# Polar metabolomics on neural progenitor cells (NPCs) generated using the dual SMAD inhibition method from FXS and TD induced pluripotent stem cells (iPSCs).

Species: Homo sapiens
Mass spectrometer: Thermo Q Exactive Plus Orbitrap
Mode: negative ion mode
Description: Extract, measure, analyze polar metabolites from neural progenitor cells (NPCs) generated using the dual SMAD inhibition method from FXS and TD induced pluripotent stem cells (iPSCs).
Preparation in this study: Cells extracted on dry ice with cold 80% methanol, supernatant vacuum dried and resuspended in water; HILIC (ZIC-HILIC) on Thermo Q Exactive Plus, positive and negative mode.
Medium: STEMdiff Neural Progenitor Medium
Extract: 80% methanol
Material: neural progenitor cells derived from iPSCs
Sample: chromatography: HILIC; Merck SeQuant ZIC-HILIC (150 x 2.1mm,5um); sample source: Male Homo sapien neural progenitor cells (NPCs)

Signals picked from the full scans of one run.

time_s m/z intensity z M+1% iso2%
615 123.055 2.6e6 - - -
615 162.066 2.5e6 - - -
615 121.039 2.4e6 - - -
615 147.066 2.4e6 - - -
615 189.077 2.3e6 - - -
615 110.035 2.3e6 - - -
615 95.024 2.2e6 - - -
615 172.062 2.1e6 - - -
615 125.034 2.1e6 - - -
615 149.046 2.1e6 - - -
615 82.040 2.0e6 - - -
615 187.062 2.0e6 - - -
615 202.073 2.0e6 - - -
615 161.046 1.9e6 - - -
615 98.023 1.9e6 - - -
615 173.046 1.9e6 - - -
615 160.051 1.8e6 - - -
615 138.066 1.8e6 - - -
615 111.019 1.8e6 - - -
615 94.003 1.8e6 - - -
615 146.035 1.7e6 - - -
615 177.077 1.7e6 - - -
615 198.078 1.7e6 - - -
615 164.046 1.7e6 - - -
615 137.035 1.6e6 - - -
615 99.019 1.6e6 - - -
615 144.056 1.6e6 - - -
615 119.024 1.5e6 - - -
615 173.082 1.5e6 - - -
615 216.089 1.5e6 - - -
615 86.023 1.5e6 - - -
615 96.008 1.4e6 - - -
615 97.039 1.4e6 - - -
615 117.019 1.4e6 - - -
615 116.024 1.4e6 - - -
615 111.055 1.4e6 - - -
615 158.046 1.4e6 - - -
615 146.071 1.4e6 - - -
615 190.073 1.3e6 - - -
615 150.030 1.3e6 - - -
